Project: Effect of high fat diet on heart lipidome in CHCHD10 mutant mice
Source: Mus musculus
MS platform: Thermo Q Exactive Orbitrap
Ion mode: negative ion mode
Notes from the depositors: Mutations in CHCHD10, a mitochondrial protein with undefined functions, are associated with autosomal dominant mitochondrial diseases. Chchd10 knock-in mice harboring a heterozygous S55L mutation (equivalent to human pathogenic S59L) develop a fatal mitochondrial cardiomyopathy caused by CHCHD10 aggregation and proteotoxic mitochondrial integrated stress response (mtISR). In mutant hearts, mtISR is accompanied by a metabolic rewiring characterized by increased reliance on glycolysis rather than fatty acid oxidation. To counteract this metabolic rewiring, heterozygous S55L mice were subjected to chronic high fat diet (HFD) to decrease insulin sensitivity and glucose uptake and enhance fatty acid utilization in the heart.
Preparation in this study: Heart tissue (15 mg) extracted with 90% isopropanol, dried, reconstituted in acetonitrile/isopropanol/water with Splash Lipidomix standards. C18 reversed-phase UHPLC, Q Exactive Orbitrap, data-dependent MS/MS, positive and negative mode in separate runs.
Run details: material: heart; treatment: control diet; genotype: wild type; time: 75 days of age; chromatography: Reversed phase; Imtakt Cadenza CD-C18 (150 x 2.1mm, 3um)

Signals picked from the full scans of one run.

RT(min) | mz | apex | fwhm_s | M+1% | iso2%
21.72 | 1012.6571 | 2.6e5 | 12 | - | -
21.72 | 934.6404 | 1.7e5 | 13 | 57 | 42
21.72 | 943.6532 | 1.7e5 | 9 | - | -
21.72 | 1000.7735 | 1.2e5 | 9 | 73 | -
21.72 | 1046.6329 | 1.1e5 | 12 | 55 | -
21.72 | 1080.6434 | 1.0e5 | 13 | 56 | -
21.72 | 1029.6485 | 9.3e4 | 13 | 48 | -
21.72 | 1011.6399 | 8.4e4 | 12 | - | -
21.72 | 1002.6289 | 8.3e4 | 13 | 49 | -
21.72 | 214.9258 | 7.6e4 | 9 | - | -
21.72 | 974.6738 | 6.3e4 | 7 | 42 | -
21.72 | 1014.6635 | 5.6e4 | 9 | - | -
21.74 | 782.6078 | 2.3e5 | 22 | 52 | -
21.74 | 912.6677 | 6.8e4 | 11 | - | -
21.74 | 1019.6176 | 6.5e4 | 11 | - | -
21.74 | 1125.8632 | 5.7e4 | 11 | - | -
21.76 | 1052.7706 | 3.8e5 | 10 | 67 | 28
21.76 | 961.6596 | 2.9e5 | 13 | 52 | -
21.78 | 914.6887 | 3.3e5 | 10 | 64 | -
21.80 | 1002.7536 | 6.0e4 | 8 | 71 | -
21.80 | 807.4255 | 5.5e4 | 6 | - | -
21.82 | 710.6321 | 4.5e5 | 8 | 46 | 15
21.82 | 727.6222 | 4.3e5 | 8 | 47 | 13
21.82 | 1057.7497 | 3.2e5 | 10 | 68 | 33
21.82 | 826.6353 | 2.9e5 | 8 | 50 | 12
21.82 | 700.6029 | 1.6e5 | 10 | - | -
21.82 | 872.6849 | 7.9e4 | 10 | - | -
21.84 | 894.6218 | 7.3e4 | 19 | - | -
21.86 | 657.5811 | 1.8e5 | 8 | 36 | -
21.86 | 641.5935 | 9.1e4 | 10 | - | -
21.88 | 885.5967 | 6.2e4 | 8 | 40 | -
21.88 | 1014.7548 | 6.1e4 | 7 | 48 | -
21.90 | 850.6341 | 5.1e5 | 8 | 52 | 17
21.90 | 800.6193 | 4.7e5 | 10 | 56 | 14
21.90 | 771.6431 | 1.1e5 | 21 | 58 | -
21.90 | 868.6073 | 6.4e4 | 10 | 81 | -
21.90 | 935.6099 | 5.6e4 | 7 | - | -
21.92 | 704.6212 | 1.8e5 | 10 | 44 | 15
21.92 | 721.6118 | 1.5e5 | 8 | 41 | -
21.92 | 985.7467 | 1.2e5 | 10 | - | -
